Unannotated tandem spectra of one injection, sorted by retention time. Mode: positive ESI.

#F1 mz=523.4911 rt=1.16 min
strong (>30%): 234.756 281.115 299.149 320.022 372.959 424.835 430.365
medium (5-30%): 223.176 225.048 284.205 298.895 355.771
weak (<5%): 254.855

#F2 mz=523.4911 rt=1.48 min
strong (>30%): 206.958 225.053 279.953 282.116 452.147 504.366
medium (5-30%): 300.116 478.053 486.303 505.270
weak (<5%): 150.986

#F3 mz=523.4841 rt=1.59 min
strong (>30%): 207.053 269.177 339.992 486.052 489.210 504.265 505.522 506.241
medium (5-30%): 240.080 268.177 280.168 283.135 439.018 504.593

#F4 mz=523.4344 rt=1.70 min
strong (>30%): 241.803 298.239 299.178 300.022
medium (5-30%): 242.985 256.021 495.395
weak (<5%): 504.293

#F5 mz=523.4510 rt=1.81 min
strong (>30%): 206.209 238.991 242.022 242.928 252.834 298.936 504.147
medium (5-30%): 206.989 244.897 260.799 266.020 268.145 269.114 300.116 505.491
weak (<5%): 297.988

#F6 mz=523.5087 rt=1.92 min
strong (>30%): 220.083 224.803 226.959 280.084 300.022 340.896 465.053 504.554

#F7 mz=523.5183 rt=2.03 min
strong (>30%): 225.053 253.116 268.240 282.147 301.178 308.022 320.959 419.948 504.429 505.866
medium (5-30%): 150.989 269.958 283.115 299.115 389.990 486.802
weak (<5%): 321.875

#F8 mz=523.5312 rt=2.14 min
strong (>30%): 248.928 286.303 366.992 488.084 505.704
medium (5-30%): 282.239 298.873 323.055 340.864
weak (<5%): 339.924 476.387

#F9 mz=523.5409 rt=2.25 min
strong (>30%): 188.866 191.053
medium (5-30%): 162.990 281.115 286.053 299.115 347.240 504.278
weak (<5%): 413.048 420.980

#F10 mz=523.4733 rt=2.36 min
strong (>30%): 268.147 281.240 313.084 329.928 488.835 503.241 504.444 506.335
medium (5-30%): 298.083 299.091 334.864 337.954 383.767 463.986 505.397 505.896
weak (<5%): 265.792 272.855

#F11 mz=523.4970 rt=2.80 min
strong (>30%): 242.865 247.960 300.155 304.803 312.185 410.929
medium (5-30%): 299.833 412.802 437.895 459.115
weak (<5%): 494.229

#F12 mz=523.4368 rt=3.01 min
strong (>30%): 279.743 322.959 462.772
medium (5-30%): 266.273 299.147 300.084 316.928 319.830 506.991
weak (<5%): 248.800 280.168 282.292

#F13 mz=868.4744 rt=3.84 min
strong (>30%): 722.372 723.371 866.443
medium (5-30%): 412.096 414.013 414.202 722.518 850.056
weak (<5%): 302.865 415.056 476.897 576.900 720.203 762.125 772.927 793.118 794.959 805.990 807.148 809.616 813.303 822.460 833.180 848.614 849.099 850.300 851.447 852.353

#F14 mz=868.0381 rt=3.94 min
strong (>30%): 866.471
medium (5-30%): 720.384 721.346 722.343
weak (<5%): 412.112 413.147 414.209 554.309 574.116 575.223 717.303 723.322 830.866 848.423 850.437

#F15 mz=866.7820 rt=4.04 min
strong (>30%): 720.345 721.325 722.356 723.369 850.436
medium (5-30%): 394.141 395.084 412.150 414.123 774.033 812.166 847.961 848.493 849.432 851.596
weak (<5%): 413.143 571.959 574.234 594.991 719.226 720.688 723.629 806.053 828.618 828.917 829.208 847.122 847.712

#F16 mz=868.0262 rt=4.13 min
strong (>30%): 722.387 723.405 850.462 851.464 866.451
medium (5-30%): 414.137 415.083 724.373 850.741 852.459
weak (<5%): 341.866 396.098 412.098 415.209 443.084 552.711 576.233 601.337 642.178 704.258 704.509 705.371 720.362 721.350 804.741 848.579 849.237 851.768

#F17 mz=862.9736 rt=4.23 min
strong (>30%): 408.065 716.349 844.400
medium (5-30%): 372.071 373.161 390.039 391.162 409.044 462.885 570.282 571.346 717.371 718.284 845.420 846.473
weak (<5%): 408.390 425.803 493.991 533.519 580.117 686.366 698.315 752.837 790.272 810.303 843.240 844.974 847.521

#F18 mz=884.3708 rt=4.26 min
strong (>30%): 738.382 864.454 865.498 866.389 882.417
medium (5-30%): 396.129 397.129 410.051 412.032 430.083 500.928 614.922 617.054 739.348 798.960 803.210 803.991 820.837 830.397 837.428 841.834 847.522 848.848 849.805 853.502 867.408 868.670 882.590

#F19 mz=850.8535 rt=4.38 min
strong (>30%): 396.156 704.400 705.370
medium (5-30%): 397.198 706.353
weak (<5%): 378.098 379.001 380.033 398.201 558.259 559.286 704.683 706.672 707.324

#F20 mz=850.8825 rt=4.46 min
strong (>30%): 396.107 704.374 705.375
medium (5-30%): 397.166 706.387 707.345
weak (<5%): 254.084 378.058 379.152 380.061 396.408 398.213 492.959 495.710 501.898 558.241 559.293 706.768 707.491 802.116 809.631 811.553 814.381 848.482

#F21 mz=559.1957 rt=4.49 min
strong (>30%): 290.932 291.929
medium (5-30%): 294.022 305.928 332.960 372.115 377.897 384.991 406.959 440.866 497.116 523.178 537.305 539.148 541.177
weak (<5%): 206.896 283.083 289.016 292.865 374.990 380.928 396.118 397.084 495.959 498.023 524.303 540.052 542.295

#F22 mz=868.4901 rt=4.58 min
strong (>30%): 722.458 723.381 866.587 868.484
medium (5-30%): 414.176 415.158 724.358 850.542
weak (<5%): 396.167 397.161 398.155 412.176 416.192 576.287 577.285 720.512 721.430 721.677 725.357 725.570 848.426 849.443 851.437 862.644 863.520 864.548 865.591 866.863

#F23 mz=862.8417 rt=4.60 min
strong (>30%): 410.104 716.308 717.284 718.309 719.414
medium (5-30%): 375.987 377.901 392.120 403.834 408.981 434.959 452.178 523.084 716.482 718.457 720.308 776.428 798.586 800.961 804.053 817.210 817.679 825.069 826.966 843.184 844.344 848.428 861.242

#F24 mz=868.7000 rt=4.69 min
strong (>30%): 722.418 723.359 850.505 866.507
medium (5-30%): 378.184 379.111 394.099 414.173 415.144 724.395 851.505 852.388
weak (<5%): 335.986 396.126 398.207 412.117 413.174 416.171 576.281 578.286 704.361 705.380 710.272 720.330 721.360 849.374 864.618 865.425

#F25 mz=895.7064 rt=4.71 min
strong (>30%): 749.426 750.433
medium (5-30%): 424.130 441.175 442.109 749.629 751.404 848.454 849.484 850.466 851.495 893.563
weak (<5%): 423.062 443.176 550.116 604.169 604.425 605.271 733.413 750.821 752.338 852.542 866.492 867.470 877.232 878.447 892.641 893.832

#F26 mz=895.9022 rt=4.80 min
strong (>30%): 441.150 749.444 750.371 751.372 850.484 851.369
medium (5-30%): 414.167 425.123 439.977 442.018 442.308 465.054 572.834 579.960 656.928 752.393 780.351 800.958 802.263 808.306 851.528 857.835 863.247 865.376 869.334 876.395 877.403 894.389

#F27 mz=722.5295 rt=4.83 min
strong (>30%): 576.275 704.304 705.332
medium (5-30%): 396.148 399.115 414.042 414.141 414.992 415.196 505.960 560.193 577.180 660.929 702.053 704.465 706.247
weak (<5%): 217.866 378.013 398.205 418.959 429.950 455.178 517.054 562.931 569.084 578.868 703.535 706.519

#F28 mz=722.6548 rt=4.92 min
strong (>30%): 398.129 560.247 561.197 704.372 705.359
medium (5-30%): 253.055 327.991 366.428 367.146 380.098 489.710 558.139 561.375 562.200 576.273 577.280 675.054 692.121 706.226
weak (<5%): 281.897 378.178 399.051 484.147 550.991 662.960 703.125 703.803 706.461

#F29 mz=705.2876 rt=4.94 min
strong (>30%): 398.181 560.287 561.233
medium (5-30%): 380.174 399.142 560.459
weak (<5%): 366.224 381.172 396.202 558.375 562.241

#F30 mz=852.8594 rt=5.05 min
strong (>30%): 706.395 707.389
medium (5-30%): 398.137 399.130 708.330 708.529
weak (<5%): 380.129 382.085 400.168 560.300 561.349 709.429 850.492

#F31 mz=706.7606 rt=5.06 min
strong (>30%): 398.132 560.277 561.288
medium (5-30%): 380.159 399.170 562.207
weak (<5%): 252.991 366.131 367.181 381.168 426.113 547.087 558.214 563.223 704.395

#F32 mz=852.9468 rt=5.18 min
strong (>30%): 706.405 707.392
medium (5-30%): 398.151 399.141 708.355 850.450 850.637 851.433
weak (<5%): 380.168 381.079 400.194 426.095 515.116 560.391 704.437 709.417

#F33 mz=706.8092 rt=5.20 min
strong (>30%): 398.126 560.236 561.276
medium (5-30%): 380.219 399.123
weak (<5%): 211.085 366.178 367.108 381.168 383.022 400.142 441.803 559.168 560.692 562.121 562.412 563.286 574.194 586.299 646.870 668.973 674.240 675.309 688.400 689.353 690.295 704.394

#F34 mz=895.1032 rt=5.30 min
strong (>30%): 398.159 706.417 707.372 708.381 735.373 748.424 749.477 750.394 834.510 835.511
medium (5-30%): 380.175 399.130 426.142 427.128 560.313 690.376 707.592 709.390 736.310 751.342 751.670 764.328 765.396 836.469 837.411 878.486 878.720 879.398

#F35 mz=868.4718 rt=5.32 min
strong (>30%): 866.509
medium (5-30%): 706.405 720.387 721.367 722.356
weak (<5%): 398.117 399.131 412.184 707.462 721.681 723.315 724.352 850.124 850.465 851.391

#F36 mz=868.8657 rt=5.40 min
strong (>30%): 836.457 837.430 850.458 851.473
medium (5-30%): 414.140 722.365 723.381 808.409 838.386 852.482 866.436
weak (<5%): 380.191 381.147 396.158 396.963 415.160 688.371 704.498 706.418 724.379 780.397 781.374 822.406 823.473 839.457 850.071 853.447 866.659

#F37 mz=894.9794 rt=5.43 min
strong (>30%): 398.119 706.396 734.403 735.376 748.418 749.431 750.367 834.506 835.442
medium (5-30%): 380.133 381.188 688.366 706.760 707.347 736.345 736.578 751.410 836.505 850.485 851.547 876.388 892.668
weak (<5%): 399.200 589.212 708.331 725.397 732.469 737.316

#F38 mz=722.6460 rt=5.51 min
strong (>30%): 690.364 704.332 705.284
medium (5-30%): 397.020 414.039 417.135 436.772 505.399 526.043 576.022 576.279 634.148 634.339 662.372 687.127 689.210 691.252 692.295 694.872 702.963 703.277 704.732 706.425
weak (<5%): 201.866 204.033 390.928 396.112 581.086

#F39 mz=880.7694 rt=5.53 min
strong (>30%): 547.155 734.394 735.464 802.125 819.410 845.164 852.444 853.391 861.304 862.291 863.176
medium (5-30%): 362.772 380.031 403.805 477.991 591.241 662.150 707.294 717.248 735.249 736.386 765.492 801.291 834.526 838.116 846.110 863.487 864.372

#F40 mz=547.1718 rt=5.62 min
strong (>30%): 308.894 455.071 489.081 529.093
medium (5-30%): 238.971 291.070 300.928 309.943 314.961 381.865 384.241 396.846 397.037 422.928 424.980 427.959 450.712 451.015 455.330 455.994 466.928 468.053 475.136 490.059 490.928 527.114 530.036 530.310

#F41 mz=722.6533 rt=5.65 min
strong (>30%): 356.870 421.055 467.916 538.209 608.178 644.460 663.180 677.067 681.769 686.026 687.920 703.114 704.193 704.447 705.263 706.240 712.116
medium (5-30%): 339.906 359.081 384.959 391.991 476.990 545.929 581.615 631.803 649.116 703.992 704.993

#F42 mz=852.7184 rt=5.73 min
strong (>30%): 706.376 707.406
medium (5-30%): 398.113 399.129 708.404
weak (<5%): 291.053 347.834 456.147 497.085 512.983 529.228 549.306 602.555 624.191 653.366 674.959 680.163 762.372 769.960 771.023 771.225 793.991 807.287 819.567 833.112 833.385 833.787 834.079

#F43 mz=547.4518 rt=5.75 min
strong (>30%): 308.883 455.045 528.191 529.027
medium (5-30%): 204.834 280.835 335.178 380.869 417.803 437.095 444.096 448.897 456.173 462.043 471.035 472.053 488.977 489.235 491.116 493.147 517.369 527.115 528.492 528.650 529.312 530.117 530.308 531.250

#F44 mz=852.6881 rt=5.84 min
strong (>30%): 398.174 706.400 707.354
medium (5-30%): 478.985 708.347 799.960 815.213 835.226
weak (<5%): 344.803 368.866 381.146 399.189 445.835 493.959 495.012 497.008 512.024 529.073 553.904 560.287 561.179 614.022 675.985 682.303 705.272 793.414 826.178 834.200

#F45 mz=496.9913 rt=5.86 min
strong (>30%): 335.085 395.866 410.774 426.958 436.023 436.961 452.962 477.033 477.969 479.074
medium (5-30%): 189.116 191.045 226.803 294.803 379.178 396.990 424.829 430.959 432.990 454.178 458.896 465.084 466.970 468.115 469.005 470.272 480.116 480.897

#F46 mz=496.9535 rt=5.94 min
strong (>30%): 201.053 421.053 436.953 437.988 438.991 459.085 477.022 478.134 479.111 480.031 481.111
medium (5-30%): 282.053 298.959 307.960 314.991 320.272 346.928 353.022 406.911 408.960 427.010 432.978 436.054 454.059 460.992 462.022 463.115 477.866

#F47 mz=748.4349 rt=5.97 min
strong (>30%): 236.897 361.022 372.905 505.022 549.179 603.408 672.397 689.151 712.098 714.180 729.296 730.241 730.652 731.059 731.323 732.372
medium (5-30%): 398.208 433.836 438.827 454.180 517.115 535.334 558.030 575.148 600.194 660.991 713.210 730.352

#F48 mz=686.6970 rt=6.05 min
strong (>30%): 360.803 381.084 387.891 408.897 434.897 586.267 607.179 625.304 640.240 649.185 667.218
medium (5-30%): 320.053 487.900 524.272 542.147 557.960 560.632 567.060 610.148 631.116 635.022 639.428 652.053 652.281 665.367 667.622 667.964 668.197

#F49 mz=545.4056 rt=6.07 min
strong (>30%): 299.016 308.901 310.991 456.774 491.867 502.092 525.976 527.115 528.166 528.999
medium (5-30%): 177.022 258.928 289.803 290.899 397.147 422.991 430.960 443.771 446.959 454.803 455.075 482.022 497.050 500.803 501.116 506.334 509.990 529.208

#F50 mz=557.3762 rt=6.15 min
strong (>30%): 503.166 525.077
medium (5-30%): 194.928 302.990 322.053 341.713 367.928 406.990 410.053 414.938 450.743 468.961 470.178 479.044 479.897 481.035 485.148 491.053 492.158 497.928 498.867 515.147 522.053 526.014 538.176 538.901 539.153 541.053

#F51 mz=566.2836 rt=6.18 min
strong (>30%): 505.965 548.091 549.142
medium (5-30%): 313.147 324.116 364.928 405.866 410.803 415.056 421.866 447.116 480.928 486.865 487.914 488.186 490.949 494.110 496.150 499.022 501.209 505.024 506.805 510.120 514.991 521.990 531.866 542.835 547.136

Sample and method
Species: Fungi
Instrument: amaZon X
Preparation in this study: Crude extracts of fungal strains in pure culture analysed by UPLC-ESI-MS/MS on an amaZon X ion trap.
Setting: root endosphere isolate
Material: crude extract of pure fungal culture
Method: UPLC-ESI-MS/MS, amaZon X
Study: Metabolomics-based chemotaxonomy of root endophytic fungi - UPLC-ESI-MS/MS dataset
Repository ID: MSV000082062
